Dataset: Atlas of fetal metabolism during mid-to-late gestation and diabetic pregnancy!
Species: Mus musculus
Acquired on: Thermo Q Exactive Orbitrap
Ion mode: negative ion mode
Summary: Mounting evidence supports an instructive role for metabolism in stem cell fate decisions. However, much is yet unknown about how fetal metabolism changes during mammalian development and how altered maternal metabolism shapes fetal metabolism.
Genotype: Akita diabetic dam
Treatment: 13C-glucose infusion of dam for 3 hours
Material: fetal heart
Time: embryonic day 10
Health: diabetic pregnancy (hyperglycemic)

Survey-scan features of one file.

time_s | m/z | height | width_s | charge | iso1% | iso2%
523 | 239.0335 | 6.2e4 | 20 | - | - | -
523 | 260.0878 | 4.8e4 | 20 | - | - | -
523 | 221.0076 | 4.4e4 | 20 | - | - | -
523 | 197.0077 | 3.8e4 | 20 | - | - | -
523 | 192.0285 | 3.0e4 | 16 | - | - | -
523 | 197.0189 | 2.6e4 | 36 | - | - | -
523 | 189.0292 | 2.1e4 | 23 | - | - | -
523 | 184.9681 | 1.6e4 | 26 | - | - | -
523 | 94.0282 | 1.6e4 | 13 | - | - | -
526 | 146.0160 | 2.8e5 | 16 | - | - | -
526 | 123.0184 | 2.0e5 | 19 | - | - | -
526 | 259.9696 | 1.7e5 | 16 | - | - | -
526 | 160.0235 | 1.5e5 | 16 | - | - | -
526 | 208.0237 | 1.2e5 | 13 | - | - | -
526 | 157.0126 | 1.1e5 | 23 | - | - | -
526 | 148.0227 | 6.8e4 | 16 | - | - | -
526 | 103.0296 | 4.5e4 | 16 | - | - | -
526 | 266.0870 | 3.3e4 | 13 | - | - | -
526 | 218.0082 | 2.1e4 | 19 | - | - | -
529 | 147.0194 | 3.0e5 | 16 | - | - | -
529 | 167.0082 | 2.6e5 | 23 | - | - | -
529 | 307.0061 | 2.3e5 | 16 | - | - | -
529 | 266.9666 | 2.0e5 | 10 | - | - | -
529 | 335.9643 | 1.7e5 | 16 | - | - | -
529 | 298.0226 | 9.4e4 | 29 | - | - | -
529 | 164.0085 | 9.2e4 | 20 | - | - | -
529 | 102.0262 | 9.2e4 | 19 | - | - | -
529 | 263.9904 | 8.5e4 | 19 | - | - | -
529 | 347.0384 | 7.6e4 | 16 | - | - | -
529 | 182.8971 | 5.6e4 | 46 | - | - | -
529 | 140.0290 | 5.0e4 | 13 | - | - | -
529 | 219.9768 | 4.5e4 | 23 | - | - | -
529 | 496.1051 | 3.2e4 | 13 | - | - | -
529 | 274.1401 | 2.3e4 | 23 | - | - | -
529 | 249.9982 | 2.1e4 | 16 | - | - | -
529 | 138.0293 | 2.0e4 | 13 | - | - | -
529 | 503.1594 | 1.7e4 | 16 | - | - | -
533 | 288.9955 | 3.0e5 | 20 | - | - | -
533 | 433.9405 | 2.1e5 | 13 | - | - | -
533 | 727.8707 | 1.4e5 | 10 | - | - | -
533 | 210.0142 | 8.6e4 | 23 | - | - | -
533 | 179.0084 | 8.2e4 | 30 | - | - | -
533 | 182.9545 | 7.8e4 | 98 | - | - | -
533 | 78.9642 | 7.1e4 | 13 | - | - | -
533 | 102.0366 | 6.0e4 | 658 | - | - | -
533 | 222.9981 | 4.5e4 | 30 | - | - | -
533 | 138.9786 | 3.6e4 | 19 | - | - | -
533 | 205.1584 | 3.4e4 | 453 | - | - | -
533 | 280.0342 | 3.3e4 | 26 | - | - | -
533 | 231.0171 | 3.0e4 | 16 | - | - | -
533 | 149.0262 | 2.2e4 | 16 | - | - | -
533 | 234.9982 | 2.2e4 | 13 | - | - | -
536 | 96.9555 | 4.3e5 | 16 | - | - | -
536 | 195.0192 | 2.5e5 | 13 | - | - | -
536 | 258.9849 | 2.1e5 | 13 | - | - | -
536 | 229.0106 | 1.9e5 | 23 | - | - | -
536 | 292.9086 | 1.7e5 | 27 | - | - | -
536 | 322.0433 | 1.5e5 | 20 | - | - | -
536 | 333.0579 | 1.5e5 | 20 | - | - | -
536 | 326.9872 | 1.3e5 | 20 | - | - | -
536 | 98.0231 | 9.0e4 | 158 | - | - | -
536 | 293.0585 | 8.4e4 | 27 | - | - | -
536 | 264.9856 | 8.0e4 | 20 | - | - | -
536 | 78.9549 | 7.1e4 | 17 | - | - | -
536 | 213.0138 | 5.6e4 | 30 | - | - | -
536 | 252.0380 | 5.2e4 | 30 | - | - | -
536 | 112.9594 | 5.0e4 | 658 | - | - | -
536 | 295.9798 | 5.0e4 | 27 | - | - | -
536 | 231.0497 | 4.2e4 | 20 | - | - | -
536 | 93.0330 | 4.0e4 | 645 | - | - | -
536 | 78.9520 | 3.2e4 | 20 | - | - | -
536 | 424.9641 | 3.1e4 | 16 | - | - | -
539 | 308.0562 | 3.0e5 | 83 | 1 | 10 | -
539 | 97.9722 | 1.6e5 | 23 | - | - | -
539 | 279.9851 | 1.3e5 | 16 | - | - | -
539 | 73.2306 | 9.6e4 | 23 | - | - | -
539 | 132.9447 | 8.3e4 | 23 | - | - | -
539 | 200.9791 | 7.1e4 | 20 | - | - | -
539 | 420.0196 | 6.8e4 | 13 | - | - | -
539 | 336.8696 | 5.4e4 | 20 | - | - | -
539 | 79.9647 | 3.7e4 | 20 | - | - | -
539 | 236.9015 | 3.7e4 | 79 | - | - | -
539 | 184.9321 | 3.4e4 | 82 | - | - | -
539 | 239.0586 | 3.2e4 | 623 | - | - | -
539 | 117.0540 | 3.0e4 | 161 | - | - | -
539 | 165.0288 | 2.7e4 | 30 | - | - | -
542 | 96.9745 | 3.8e5 | 17 | - | - | -
542 | 194.9523 | 3.7e5 | 27 | - | - | -
542 | 96.9416 | 3.6e5 | 20 | - | - | -
542 | 140.9158 | 3.4e5 | 20 | - | - | -
542 | 96.9808 | 3.2e5 | 17 | - | - | -
542 | 167.0004 | 3.0e5 | 20 | - | - | -
542 | 684.8281 | 2.9e5 | 27 | - | - | -
542 | 292.9356 | 2.7e5 | 20 | - | - | -
542 | 96.9626 | 2.4e5 | 23 | - | - | -
542 | 194.8702 | 2.3e5 | 30 | - | - | -
542 | 782.8051 | 2.2e5 | 23 | - | - | -
542 | 194.9626 | 2.2e5 | 20 | - | - | -
542 | 96.9815 | 2.2e5 | 30 | - | - | -
542 | 118.9499 | 2.1e5 | 89 | - | - | -
542 | 194.9570 | 2.0e5 | 23 | - | - | -
542 | 220.8825 | 2.0e5 | 20 | - | - | -
542 | 238.8930 | 1.7e5 | 17 | - | - | -
542 | 840.3066 | 1.6e5 | 20 | - | - | -
542 | 273.0006 | 1.6e5 | 20 | - | - | -
542 | 880.7814 | 1.6e5 | 20 | - | - | -
542 | 194.9296 | 1.5e5 | 20 | - | - | -
542 | 194.9848 | 1.3e5 | 23 | - | - | -
542 | 300.8490 | 1.3e5 | 20 | - | - | -
542 | 318.8595 | 1.3e5 | 20 | - | - | -
542 | 889.2948 | 1.3e5 | 17 | - | - | -
542 | 194.9025 | 1.0e5 | 20 | - | - | -
542 | 490.8791 | 1.0e5 | 20 | - | - | -
542 | 292.9444 | 9.6e4 | 30 | - | - | -
542 | 398.8250 | 9.5e4 | 17 | - | - | -
542 | 194.9198 | 9.4e4 | 20 | - | - | -
542 | 742.3295 | 9.1e4 | 23 | - | - | -
542 | 182.9357 | 8.6e4 | 153 | - | - | -
542 | 292.9546 | 8.2e4 | 17 | - | - | -
542 | 78.9649 | 8.2e4 | 23 | - | - | -
542 | 398.8844 | 7.7e4 | 30 | - | - | -
542 | 152.9254 | 7.3e4 | 36 | - | - | -
542 | 78.9602 | 7.2e4 | 23 | - | - | -
542 | 938.2823 | 7.0e4 | 20 | - | - | -
542 | 978.7564 | 6.3e4 | 20 | - | - | -
542 | 176.9498 | 6.3e4 | 17 | - | - | -
542 | 336.0702 | 5.9e4 | 30 | - | - | -
542 | 416.8360 | 5.6e4 | 23 | - | - | -
542 | 137.9389 | 5.5e4 | 40 | - | - | -
542 | 292.9950 | 4.6e4 | 23 | - | - | -
542 | 162.0293 | 4.5e4 | 23 | - | - | -
542 | 282.8381 | 4.2e4 | 20 | - | - | -
542 | 588.8553 | 3.7e4 | 27 | - | - | -
542 | 904.7267 | 3.4e4 | 23 | - | - | -
542 | 216.9145 | 2.6e4 | 17 | - | - | -
542 | 182.9791 | 2.4e4 | 27 | - | - | -
542 | 330.9984 | 2.2e4 | 210 | - | - | -
546 | 194.9731 | 4.0e5 | 27 | - | - | -
546 | 179.0545 | 2.4e5 | 23 | - | - | -
546 | 791.3181 | 1.5e5 | 20 | - | - | -
546 | 292.9735 | 1.5e5 | 23 | - | - | -
546 | 122.9052 | 1.4e5 | 20 | - | - | -
546 | 135.9434 | 1.4e5 | 50 | - | - | -
546 | 96.9921 | 1.1e5 | 33 | - | - | -
546 | 176.9587 | 1.0e5 | 27 | - | - | -
546 | 496.8606 | 1.0e5 | 33 | - | - | -
546 | 91.0205 | 8.4e4 | 655 | - | - | -
546 | 80.9636 | 7.4e4 | 546 | - | - | -
546 | 105.0176 | 6.6e4 | 30 | - | - | -
546 | 360.0079 | 5.0e4 | 20 | - | - | -
546 | 136.9479 | 4.8e4 | 33 | - | - | -
546 | 202.8716 | 4.1e4 | 20 | - | - | -
546 | 364.0649 | 3.5e4 | 33 | - | - | -
546 | 496.8014 | 3.3e4 | 20 | - | - | -
546 | 93.0161 | 2.7e4 | 638 | - | - | -
546 | 390.9795 | 2.6e4 | 20 | - | - | -
546 | 166.0647 | 2.6e4 | 53 | - | - | -
549 | 230.9898 | 3.5e5 | 20 | 1 | 26 | 21
549 | 84.0075 | 2.6e5 | 400 | - | - | -
549 | 445.0511 | 2.4e5 | 20 | 1 | 18 | -
549 | 163.0232 | 1.5e5 | 24 | - | - | -
549 | 356.9978 | 1.4e5 | 27 | - | - | -
549 | 262.0313 | 8.4e4 | 24 | - | - | -
549 | 182.9873 | 8.2e4 | 75 | - | - | -
549 | 133.0072 | 7.8e4 | 14 | - | - | -
549 | 133.0085 | 4.4e4 | 17 | - | - | -
549 | 245.1019 | 4.2e4 | 17 | - | - | -
549 | 177.0026 | 3.4e4 | 14 | - | - | -
549 | 732.7184 | 2.1e4 | 20 | - | - | -
552 | 259.0213 | 2.8e5 | 27 | - | - | -
552 | 116.0054 | 2.1e5 | 20 | - | - | -
552 | 96.9590 | 2.0e5 | 30 | - | - | -
552 | 117.0087 | 1.6e5 | 17 | - | - | -
552 | 236.9906 | 1.5e5 | 20 | - | - | -
552 | 265.0416 | 1.4e5 | 27 | - | - | -
552 | 260.0238 | 1.1e5 | 20 | - | - | -
552 | 71.0123 | 8.7e4 | 20 | - | - | -
552 | 804.7864 | 8.3e4 | 36 | - | - | -
552 | 250.0017 | 7.9e4 | 17 | - | - | -
552 | 225.9978 | 7.7e4 | 24 | - | - | -
552 | 358.0001 | 7.2e4 | 20 | - | - | -
552 | 363.0181 | 7.0e4 | 27 | - | - | -
552 | 165.0099 | 5.7e4 | 10 | - | - | -
552 | 624.7990 | 5.1e4 | 40 | - | - | -
552 | 902.7626 | 5.1e4 | 30 | - | - | -
552 | 118.0124 | 4.3e4 | 17 | - | - | -
552 | 215.0084 | 3.4e4 | 13 | - | - | -
552 | 165.0747 | 3.4e4 | 16 | - | - | -
552 | 374.9460 | 3.3e4 | 20 | - | - | -
552 | 512.8606 | 3.1e4 | 30 | - | - | -
552 | 232.9782 | 2.9e4 | 76 | - | - | -
552 | 842.7828 | 2.7e4 | 23 | - | - | -
552 | 125.0228 | 1.5e4 | 26 | - | - | -
556 | 198.0029 | 3.9e5 | 23 | 1 | 8 | -
556 | 262.9953 | 1.9e5 | 20 | - | - | -
556 | 189.0502 | 1.2e5 | 23 | - | - | -
556 | 706.8105 | 1.2e5 | 33 | - | - | -
556 | 185.1103 | 7.3e4 | 655 | - | - | -
556 | 454.9742 | 6.7e4 | 20 | - | - | -
556 | 82.0045 | 5.5e4 | 20 | - | - | -
